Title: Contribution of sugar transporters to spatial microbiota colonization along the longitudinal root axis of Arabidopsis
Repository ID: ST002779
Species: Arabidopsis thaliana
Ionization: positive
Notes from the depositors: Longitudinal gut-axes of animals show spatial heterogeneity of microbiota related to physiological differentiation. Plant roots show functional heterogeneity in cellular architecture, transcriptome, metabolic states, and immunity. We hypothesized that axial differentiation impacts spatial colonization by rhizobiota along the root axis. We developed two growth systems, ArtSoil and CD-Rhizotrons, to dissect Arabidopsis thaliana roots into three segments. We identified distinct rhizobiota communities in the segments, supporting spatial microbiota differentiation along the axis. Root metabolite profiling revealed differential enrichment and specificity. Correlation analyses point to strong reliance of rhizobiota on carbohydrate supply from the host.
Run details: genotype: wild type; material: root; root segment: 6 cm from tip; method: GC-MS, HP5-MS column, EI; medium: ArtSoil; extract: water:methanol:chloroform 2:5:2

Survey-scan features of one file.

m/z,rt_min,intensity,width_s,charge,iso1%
169.066,21.07,9.5e3,2,1,17
243.118,21.07,5.7e3,3,1,24
327.022,21.07,5.1e3,5,-,-
133.013,21.07,5.1e3,14,-,-
319.152,21.07,4.2e3,3,1,32
117.037,21.08,3.5e3,3,-,-
133.047,21.08,2.9e3,6,-,-
254.014,21.08,3.2e3,29,-,-
265.017,21.14,2.9e3,5,-,-
267.005,21.16,3.4e3,5,-,-
133.013,21.17,5.1e3,3,-,-
363.173,21.24,3.9e3,4,1,27
117.034,21.24,3.3e3,10,-,-
219.097,21.26,2.9e3,3,-,-
283.046,21.27,3.7e3,32,-,-
267.003,21.28,3.4e3,6,-,-
324.984,21.28,2.8e3,9,-,-
129.035,21.29,9.7e3,2,-,-
219.101,21.29,5.8e3,3,-,-
159.047,21.29,5.2e3,2,-,-
257.102,21.29,3.3e3,3,-,-
203.086,21.29,3.2e3,2,-,-
179.068,21.29,1.9e4,2,1,16
189.074,21.29,1.4e4,2,1,19
361.162,21.29,1.3e4,5,1,36
129.070,21.29,1.2e4,2,-,-
191.088,21.29,1.2e4,2,-,-
119.047,21.29,1.1e4,2,1,10
331.152,21.29,1.1e4,2,-,-
137.058,21.29,9.7e3,2,-,-
103.055,21.29,9.3e3,2,1,12
169.067,21.29,9.0e3,2,1,21
91.053,21.29,8.4e3,2,1,13
319.152,21.29,8.2e3,2,1,32
117.037,21.29,6.6e3,3,-,-
133.044,21.29,6.4e3,5,-,-
305.137,21.29,5.7e3,2,-,-
233.099,21.29,5.6e3,2,1,27
173.060,21.29,5.1e3,2,-,-
243.110,21.29,5.0e3,2,-,-
159.050,21.29,4.9e3,2,-,-
157.066,21.29,4.4e3,3,-,-
139.073,21.29,4.4e3,2,1,15
220.094,21.29,4.3e3,2,-,-
332.155,21.29,4.2e3,2,-,-
143.051,21.29,4.2e3,3,1,18
271.110,21.29,4.0e3,3,-,-
89.040,21.29,4.0e3,2,1,13
357.126,21.29,3.8e3,4,1,30
93.068,21.29,3.5e3,2,-,-
333.149,21.29,3.1e3,2,1,36
259.112,21.29,3.0e3,2,-,-
217.236,21.29,2.9e3,3,-,-
229.103,21.30,3.3e3,3,-,-
190.999,21.34,6.1e3,41,-,-
327.024,21.34,6.1e3,4,-,-
129.061,21.35,4.2e3,2,-,-
219.097,21.35,3.2e3,5,-,-
191.003,21.35,6.1e3,3,-,-
295.099,21.36,2.3e4,2,-,-
266.999,21.36,1.6e4,3,-,-
415.031,21.36,1.4e4,2,1,41
369.115,21.36,1.3e4,2,1,39
324.984,21.36,8.6e3,3,1,30
296.099,21.36,8.0e3,2,-,-
399.001,21.36,5.6e3,2,1,40
577.116,21.36,5.6e3,2,-,-
279.067,21.36,5.1e3,2,-,-
339.035,21.36,5.0e3,2,1,32
474.999,21.36,4.4e3,2,1,50
489.051,21.36,3.7e3,2,1,46
578.117,21.36,3.6e3,2,-,-
207.156,21.36,3.2e3,6,1,26
534.965,21.36,3.1e3,2,1,49
145.082,21.36,3.1e3,2,-,-
579.114,21.36,3.0e3,2,1,45
299.065,21.36,2.9e3,4,-,-
400.982,21.36,1.2e4,2,1,38
326.964,21.36,1.2e4,3,1,30
265.021,21.36,7.6e3,2,-,-
460.950,21.36,3.9e3,2,1,48
433.078,21.36,3.4e3,2,-,-
327.024,21.36,7.4e3,3,1,37
225.041,21.36,3.1e3,13,-,-
479.204,21.38,3.6e3,2,1,33
433.199,21.38,3.7e3,2,-,-
343.023,21.39,3.8e3,4,-,-
192.990,21.47,2.9e3,2,-,-
358.129,21.50,7.7e3,2,-,-
137.057,21.50,2.3e4,2,1,19
361.159,21.50,2.0e4,2,1,33
91.052,21.50,1.7e4,2,-,-
169.065,21.50,1.2e4,2,-,-
331.148,21.50,9.7e3,3,-,-
131.034,21.50,9.1e3,72,-,-
89.039,21.50,7.9e3,2,-,-
157.064,21.50,6.5e3,2,1,18
297.114,21.50,6.4e3,2,1,27
93.068,21.50,6.1e3,2,-,-
209.031,21.50,5.9e3,1,-,-
203.086,21.50,5.7e3,2,-,-
332.152,21.50,5.0e3,2,-,-
173.059,21.50,5.0e3,2,-,-
283.047,21.50,4.6e3,1,-,-
107.047,21.50,4.5e3,2,-,-
229.101,21.50,4.1e3,2,-,-
333.148,21.50,3.9e3,2,-,-
155.055,21.50,3.9e3,2,-,-
245.101,21.50,3.4e3,2,-,-
69.029,21.50,3.3e3,2,-,-
183.058,21.50,3.1e3,2,-,-
170.068,21.50,2.9e3,2,-,-
129.068,21.50,2.5e4,2,-,-
77.035,21.50,2.2e4,2,-,-
129.034,21.50,1.7e4,2,-,-
105.032,21.50,1.6e4,2,-,-
305.134,21.50,1.5e4,2,-,-
103.054,21.50,1.4e4,2,1,11
139.072,21.50,1.2e4,2,1,9
117.035,21.50,1.2e4,2,1,13
159.045,21.50,1.2e4,2,1,12
319.148,21.50,1.2e4,2,1,32
133.011,21.50,1.1e4,8,-,-
257.111,21.50,9.8e3,2,1,22
133.044,21.50,9.6e3,3,-,-
243.112,21.50,9.4e3,2,-,-
143.050,21.50,8.9e3,2,1,16
271.109,21.50,7.4e3,2,1,24
220.094,21.50,5.1e3,2,-,-
116.028,21.50,4.4e3,2,-,-
291.119,21.50,4.3e3,2,-,-
119.044,21.50,4.3e3,2,-,-
317.133,21.50,3.9e3,2,-,-
345.132,21.50,3.4e3,3,-,-
145.062,21.50,3.0e3,2,-,-
67.052,21.50,2.9e3,3,-,-
233.097,21.51,6.1e3,2,-,-
306.137,21.51,5.2e3,2,-,-
81.032,21.51,3.9e3,2,-,-
101.038,21.51,3.0e3,3,-,-
318.142,21.51,6.4e3,2,-,-
230.108,21.51,5.0e3,2,-,-
343.149,21.51,4.0e3,2,-,-
171.075,21.51,3.1e3,3,1,17
293.132,21.51,3.1e3,2,1,31
81.066,21.51,2.8e3,4,-,-
265.102,21.51,2.8e3,2,-,-
433.197,21.51,1.2e4,2,1,42
289.122,21.51,6.8e3,2,1,28
593.246,21.51,6.4e3,2,1,60
569.248,21.51,3.8e3,2,1,54
593.249,21.52,6.7e3,2,1,57
683.300,21.52,2.8e3,2,1,71
192.992,21.53,2.9e3,5,-,-
327.018,21.55,6.4e3,10,1,34
297.108,21.56,3.1e3,2,-,-
297.110,21.57,3.7e3,2,-,-
105.029,21.57,2.9e3,9,-,-
133.015,21.58,6.1e3,4,-,-
343.024,21.62,2.9e3,4,-,-
133.041,21.65,3.7e3,3,-,-
361.159,21.69,7.2e3,3,1,33
218.096,21.69,4.6e3,5,-,-
221.079,21.73,8.7e3,3,1,23
295.096,21.73,4.1e3,2,-,-
343.020,21.74,3.2e3,4,-,-
192.991,21.84,3.3e3,6,-,-
218.097,21.84,1.8e4,2,-,-
81.032,21.84,4.5e3,2,-,-
162.063,21.84,4.4e3,2,-,-
327.146,21.84,4.2e3,2,-,-
252.110,21.84,3.8e3,2,-,-
191.086,21.84,2.7e4,2,-,-
129.034,21.84,2.0e4,2,-,-
103.054,21.84,1.8e4,2,1,12
309.125,21.84,1.7e4,2,1,33
331.147,21.84,1.4e4,2,1,33
319.148,21.84,1.3e4,2,1,31
131.040,21.84,1.2e4,1,-,-
232.089,21.84,1.2e4,2,-,-
117.035,21.84,1.2e4,2,-,-
293.128,21.84,1.1e4,2,-,-
133.011,21.84,1.1e4,6,-,-
219.088,21.84,1.1e4,2,-,-
189.071,21.84,1.1e4,2,1,24
305.133,21.84,9.4e3,2,-,-
235.107,21.84,9.2e3,2,-,-
229.101,21.84,8.0e3,2,-,-
133.045,21.84,7.9e3,2,-,-
245.104,21.84,7.9e3,2,-,-
294.111,21.84,7.7e3,2,-,-
236.115,21.84,7.7e3,2,-,-
157.064,21.84,6.8e3,2,1,20
231.088,21.84,6.0e3,2,-,-
203.084,21.84,6.0e3,2,-,-
333.157,21.84,5.0e3,2,1,31
233.093,21.84,4.8e3,2,-,-
89.039,21.84,4.7e3,2,-,-
155.049,21.84,4.7e3,1,-,-
155.081,21.84,4.6e3,1,-,-
